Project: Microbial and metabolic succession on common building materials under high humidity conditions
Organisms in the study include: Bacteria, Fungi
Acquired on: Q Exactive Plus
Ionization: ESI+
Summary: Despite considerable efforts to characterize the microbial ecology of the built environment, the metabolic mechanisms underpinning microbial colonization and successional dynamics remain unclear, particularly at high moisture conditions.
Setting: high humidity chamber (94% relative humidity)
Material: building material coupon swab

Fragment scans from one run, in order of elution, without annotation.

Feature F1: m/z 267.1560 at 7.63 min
```
(98.984,61)
(99.044,29)
(131.085,38)
(159.080,100)
(187.075,84)
(189.090,38)
(219.101,31)
(249.111,445)
(250.115,51)
(267.156,999)
```

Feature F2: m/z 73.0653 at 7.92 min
```
(53.422,108)
(55.055,220)
(56.050,192)
(60.263,162)
(73.065,999)
```

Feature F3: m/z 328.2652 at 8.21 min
```
(75.027,414)
(93.037,137)
(98.984,999)
(123.080,35)
(125.096,31)
(211.076,52)
(268.263,39)
(304.230,38)
```

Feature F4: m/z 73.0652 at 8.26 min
```
(55.055,91)
(55.291,94)
(56.051,105)
(73.065,999)
```

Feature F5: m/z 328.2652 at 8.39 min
```
(75.026,833)
(93.037,299)
(98.984,999)
(99.044,35)
(107.085,66)
(117.073,200)
(163.111,65)
(205.122,77)
(286.219,94)
(304.230,153)
```

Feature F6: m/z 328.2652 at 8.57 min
```
(75.027,999)
(93.037,379)
(98.984,649)
(117.073,203)
(286.219,146)
(304.229,188)
```

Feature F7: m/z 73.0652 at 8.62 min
```
(53.003,82)
(55.055,90)
(56.050,116)
(58.116,55)
(60.207,72)
(63.260,56)
(70.584,60)
(71.412,59)
(73.065,999)
```

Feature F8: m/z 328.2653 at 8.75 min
```
(75.026,999)
(93.037,344)
(98.984,449)
(117.073,189)
(242.229,34)
(286.218,112)
(304.229,202)
(305.232,39)
```

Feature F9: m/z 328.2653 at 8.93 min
```
(75.027,999)
(76.026,37)
(93.037,319)
(98.984,449)
(99.044,33)
(117.073,199)
(242.230,31)
(286.219,101)
(304.230,150)
```

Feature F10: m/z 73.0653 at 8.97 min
```
(50.195,97)
(62.420,106)
(62.697,102)
(73.065,999)
```

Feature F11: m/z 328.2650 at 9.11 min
```
(75.027,999)
(93.037,340)
(98.984,317)
(117.073,218)
(286.219,118)
(304.229,187)
```

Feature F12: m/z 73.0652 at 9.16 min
```
(50.631,87)
(51.481,71)
(55.412,100)
(56.050,108)
(63.716,95)
(73.065,999)
```

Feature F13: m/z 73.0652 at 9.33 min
```
(63.218,147)
(73.065,999)
```

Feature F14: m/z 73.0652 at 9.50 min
```
(53.419,179)
(53.428,122)
(53.733,124)
(56.050,151)
(71.358,140)
(73.065,999)
```

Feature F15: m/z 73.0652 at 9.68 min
```
(53.883,107)
(58.489,102)
(73.065,999)
```

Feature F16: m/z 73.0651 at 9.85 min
```
(55.069,126)
(56.050,139)
(60.752,130)
(73.065,999)
```

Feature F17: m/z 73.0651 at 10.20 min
```
(51.505,190)
(51.603,152)
(57.168,163)
(61.686,180)
(73.065,999)
```

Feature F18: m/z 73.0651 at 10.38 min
```
(50.484,143)
(53.419,219)
(55.234,171)
(56.050,213)
(73.065,999)
```

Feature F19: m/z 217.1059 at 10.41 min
```
(69.070,358)
(83.049,137)
(89.060,52)
(101.060,46)
(111.044,296)
(111.117,207)
(129.055,46)
(155.070,732)
(173.080,707)
(217.104,999)
```

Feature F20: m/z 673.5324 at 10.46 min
```
(75.027,999)
(93.037,312)
(117.073,433)
(286.219,129)
(304.230,241)
(328.264,103)
```

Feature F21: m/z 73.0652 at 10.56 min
```
(56.409,176)
(73.065,999)
```

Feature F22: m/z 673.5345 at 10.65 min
```
(75.027,999)
(93.037,337)
(117.073,379)
(286.218,114)
(304.228,203)
(328.266,90)
```

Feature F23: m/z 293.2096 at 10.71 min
```
(115.039,126)
(129.018,119)
(133.049,54)
(151.112,31)
(157.049,999)
(220.088,31)
```

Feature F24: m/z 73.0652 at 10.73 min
```
(55.152,197)
(63.612,222)
(73.065,999)
```

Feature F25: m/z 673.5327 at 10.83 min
```
(75.027,999)
(89.060,102)
(93.037,299)
(117.073,380)
(133.086,50)
(286.219,104)
(304.229,265)
(328.265,98)
```

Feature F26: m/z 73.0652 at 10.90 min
```
(64.753,431)
(67.384,383)
(73.065,999)
```

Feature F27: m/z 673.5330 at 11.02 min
```
(75.026,999)
(93.037,283)
(117.073,429)
(267.122,72)
(286.219,135)
(304.229,255)
(323.184,78)
(328.264,104)
(415.175,52)
```

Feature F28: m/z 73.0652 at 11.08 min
```
(66.541,390)
(67.781,387)
(73.065,999)
```

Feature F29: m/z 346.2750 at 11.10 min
```
(75.026,999)
(93.037,254)
(117.073,204)
(242.229,49)
(286.218,433)
(287.221,57)
(304.229,509)
(305.231,77)
(328.265,50)
(346.275,58)
```

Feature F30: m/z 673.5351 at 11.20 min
```
(75.026,999)
(93.037,303)
(117.073,428)
(267.119,36)
(286.219,153)
(304.229,307)
(328.266,141)
(360.237,52)
(555.015,35)
(654.760,41)
```

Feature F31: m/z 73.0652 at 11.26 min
```
(56.192,458)
(60.265,607)
(61.548,519)
(66.344,627)
(68.037,531)
(73.065,999)
```

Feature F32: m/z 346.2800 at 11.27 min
```
(75.026,999)
(93.037,294)
(117.073,323)
(230.211,49)
(286.218,525)
(287.221,79)
(304.229,805)
(305.232,118)
```

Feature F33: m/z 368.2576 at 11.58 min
```
(64.049,54)
(117.839,60)
(217.180,73)
(368.256,999)
```

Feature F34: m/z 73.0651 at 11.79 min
```
(52.120,600)
(54.350,553)
(73.065,999)
```

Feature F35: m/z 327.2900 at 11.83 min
```
(75.026,999)
(81.070,32)
(93.037,280)
(95.086,49)
(98.984,164)
(117.073,284)
(148.820,31)
(286.219,162)
(304.229,252)
```

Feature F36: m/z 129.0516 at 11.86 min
```
(73.066,538)
(74.097,838)
(84.081,857)
(88.112,999)
(89.060,832)
```

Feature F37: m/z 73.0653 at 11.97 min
```
(53.414,452)
(65.488,527)
(66.607,523)
(73.065,999)
```

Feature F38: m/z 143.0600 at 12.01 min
```
(69.045,457)
(75.026,152)
(93.037,61)
(143.063,999)
```

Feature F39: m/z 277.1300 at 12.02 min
```
(50.992,32)
(115.039,105)
(129.018,175)
(139.003,52)
(154.851,50)
(157.049,999)
(165.820,48)
(176.061,45)
(212.839,52)
(253.162,48)
```

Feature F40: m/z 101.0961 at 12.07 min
```
(58.066,214)
(59.061,999)
(74.097,176)
(78.048,151)
```

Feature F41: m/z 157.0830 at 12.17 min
```
(72.920,50)
(102.091,59)
(122.914,48)
(130.130,52)
(157.083,999)
```

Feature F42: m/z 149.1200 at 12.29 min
```
(59.050,382)
(65.039,108)
(73.065,999)
(121.028,829)
```

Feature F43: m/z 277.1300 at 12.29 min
```
(76.000,31)
(95.063,32)
(115.039,155)
(117.060,34)
(128.069,36)
(129.018,164)
(133.049,49)
(157.049,999)
(233.001,33)
(253.816,37)
```

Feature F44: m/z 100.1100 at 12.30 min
```
(55.055,255)
(59.061,294)
(83.086,999)
(100.112,808)
```

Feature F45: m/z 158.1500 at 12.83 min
```
(63.092,58)
(97.889,62)
(102.091,145)
(153.010,63)
(158.153,999)
```

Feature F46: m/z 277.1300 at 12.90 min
```
(115.039,172)
(129.018,185)
(157.049,999)
(185.043,38)
(227.267,45)
(250.110,46)
```

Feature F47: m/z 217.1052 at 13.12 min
```
(67.012,44)
(111.044,190)
(155.070,207)
(173.081,242)
(217.105,999)
```

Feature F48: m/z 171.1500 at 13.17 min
```
(72.045,446)
(89.071,279)
(111.081,118)
(148.892,118)
(152.909,122)
(155.106,113)
(171.149,999)
```

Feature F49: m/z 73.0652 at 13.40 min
```
(51.857,367)
(52.182,352)
(53.415,352)
(53.418,484)
(54.297,357)
(62.304,459)
(73.065,999)
```

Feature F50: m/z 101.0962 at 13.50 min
```
(57.333,42)
(59.061,999)
(63.796,42)
(66.095,45)
(70.297,54)
(73.708,47)
(78.322,57)
(87.181,59)
(96.312,59)
```

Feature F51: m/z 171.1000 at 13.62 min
```
(57.051,38)
(72.045,68)
(89.071,163)
(171.098,999)
```

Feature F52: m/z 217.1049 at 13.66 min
```
(83.050,36)
(111.044,71)
(155.070,196)
(173.081,122)
(217.104,999)
```

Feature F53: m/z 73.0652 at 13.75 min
```
(59.655,454)
(67.522,481)
(73.065,999)
```

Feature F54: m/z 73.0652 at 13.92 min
```
(51.570,138)
(53.092,141)
(53.417,175)
(73.065,999)
```

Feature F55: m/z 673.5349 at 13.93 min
```
(75.026,999)
(93.037,227)
(113.936,33)
(117.073,394)
(286.218,50)
(304.228,234)
(328.265,57)
(463.534,43)
(628.218,41)
(644.089,40)
```

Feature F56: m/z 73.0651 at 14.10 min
```
(51.295,295)
(53.008,325)
(53.087,334)
(58.171,376)
(59.650,441)
(63.890,368)
(73.065,999)
```

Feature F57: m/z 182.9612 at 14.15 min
```
(69.045,279)
(75.027,301)
(84.960,999)
(99.969,372)
(114.956,147)
(115.964,142)
(117.980,569)
(125.986,173)
(143.063,554)
(167.099,447)
```

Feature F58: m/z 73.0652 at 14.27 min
```
(53.731,96)
(55.055,154)
(58.042,109)
(73.065,999)
```

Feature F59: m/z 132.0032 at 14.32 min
```
(72.938,337)
(88.005,999)
(89.002,385)
(90.948,73)
(97.010,460)
(98.007,194)
(98.962,70)
(113.964,295)
(115.964,956)
(117.959,371)
```

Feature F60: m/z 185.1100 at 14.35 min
```
(84.960,999)
(99.969,350)
(114.956,157)
(115.964,129)
(117.980,540)
(125.986,284)
(143.063,154)
(143.958,193)
(161.969,117)
(185.114,291)
```

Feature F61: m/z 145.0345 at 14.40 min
```
(62.930,39)
(78.997,43)
(84.960,47)
(85.946,53)
(100.112,152)
(103.956,225)
(104.009,295)
(121.966,179)
(122.019,999)
(126.972,108)
```

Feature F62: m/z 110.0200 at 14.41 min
```
(56.966,67)
(72.938,243)
(77.999,64)
(79.018,88)
(87.004,999)
(88.005,91)
(88.023,41)
(90.948,67)
(96.009,172)
(97.010,52)
```

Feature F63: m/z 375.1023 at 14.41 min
```
(72.938,37)
(113.964,999)
(131.973,53)
(193.920,145)
(211.930,292)
(231.104,155)
(249.115,104)
(288.839,103)
(311.858,37)
```

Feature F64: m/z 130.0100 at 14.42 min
```
(72.938,49)
(77.999,35)
(87.004,376)
(96.009,47)
(111.968,74)
(112.967,46)
(113.964,999)
(115.964,31)
```

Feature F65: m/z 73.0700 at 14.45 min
```
(51.933,999)
(56.014,940)
(59.513,859)
(67.355,856)
```

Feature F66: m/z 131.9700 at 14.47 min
```
(72.938,999)
(88.004,264)
(89.002,131)
(90.948,276)
(97.010,153)
(98.007,65)
(113.964,816)
(115.964,251)
(117.959,105)
(131.974,80)
```

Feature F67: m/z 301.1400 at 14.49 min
```
(206.887,438)
(208.883,376)
(218.867,307)
(219.896,487)
(224.898,164)
(226.893,106)
(236.877,999)
(237.907,867)
(254.887,396)
(301.139,541)
```

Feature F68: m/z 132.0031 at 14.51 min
```
(72.938,999)
(73.065,41)
(88.004,270)
(89.002,113)
(90.948,260)
(97.010,142)
(98.007,67)
(113.964,734)
(115.964,250)
(117.959,93)
```

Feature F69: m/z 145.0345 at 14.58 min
```
(62.930,39)
(78.997,49)
(84.960,44)
(85.946,59)
(100.112,113)
(103.956,192)
(104.009,342)
(121.966,130)
(122.019,999)
(126.972,124)
```

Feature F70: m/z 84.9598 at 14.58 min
```
(56.965,944)
(67.017,788)
(67.055,639)
(84.960,999)
```

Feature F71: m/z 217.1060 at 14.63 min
```
(69.070,410)
(83.050,145)
(89.060,86)
(111.044,346)
(111.117,244)
(132.994,119)
(155.070,714)
(173.080,636)
(176.984,124)
(217.105,999)
```

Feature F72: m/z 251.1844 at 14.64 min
```
(59.050,315)
(98.984,51)
(101.060,105)
(120.057,48)
(130.967,56)
(149.023,999)
(177.054,58)
(194.940,186)
(210.951,50)
(228.923,43)
```

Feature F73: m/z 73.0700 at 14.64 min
```
(55.055,999)
(65.199,723)
(70.944,935)
```

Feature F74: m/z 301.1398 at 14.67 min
```
(206.887,395)
(208.883,321)
(218.866,401)
(219.897,716)
(224.898,131)
(226.892,116)
(236.877,764)
(237.907,999)
(254.888,444)
(301.139,884)
```

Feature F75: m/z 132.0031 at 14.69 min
```
(72.938,999)
(73.065,44)
(88.004,187)
(89.002,78)
(90.948,235)
(97.010,117)
(98.007,53)
(113.964,770)
(115.964,181)
(117.959,69)
```

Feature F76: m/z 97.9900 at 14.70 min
```
(50.906,64)
(56.965,631)
(72.938,594)
(87.004,999)
(90.948,213)
```

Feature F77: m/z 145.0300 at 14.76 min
```
(78.997,52)
(81.070,44)
(84.960,75)
(85.946,58)
(100.112,89)
(103.956,125)
(104.009,304)
(121.966,100)
(122.019,999)
(126.972,130)
```

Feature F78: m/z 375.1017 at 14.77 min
```
(72.920,66)
(72.938,60)
(113.937,75)
(113.964,999)
(115.845,61)
(131.975,76)
(193.920,101)
(211.930,141)
(261.115,70)
(312.846,62)
```

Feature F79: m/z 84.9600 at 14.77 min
```
(56.965,999)
(67.017,245)
(67.055,298)
(84.960,836)
```

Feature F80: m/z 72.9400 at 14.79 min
```
(54.438,328)
(55.055,999)
(56.050,689)
(56.215,320)
(64.166,359)
(70.622,347)
(70.689,332)
```

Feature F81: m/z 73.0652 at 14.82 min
```
(53.194,169)
(55.055,181)
(58.445,172)
(73.065,999)
```

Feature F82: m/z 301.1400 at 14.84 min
```
(206.887,277)
(208.883,108)
(218.867,316)
(219.896,705)
(226.893,101)
(236.878,459)
(237.908,994)
(245.079,101)
(254.887,395)
(301.139,999)
```

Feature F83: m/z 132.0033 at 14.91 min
```
(60.045,33)
(72.938,999)
(73.065,64)
(88.004,149)
(89.002,69)
(90.948,252)
(97.010,86)
(113.964,727)
(115.964,131)
(117.959,62)
```

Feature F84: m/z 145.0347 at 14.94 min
```
(78.997,35)
(81.070,38)
(84.960,83)
(85.946,58)
(100.112,174)
(103.956,109)
(104.009,289)
(121.966,73)
(122.019,999)
(126.972,150)
```

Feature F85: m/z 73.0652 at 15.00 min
```
(53.417,50)
(55.055,263)
(56.050,131)
(57.034,59)
(57.397,52)
(63.909,50)
(66.970,50)
(73.065,999)
```
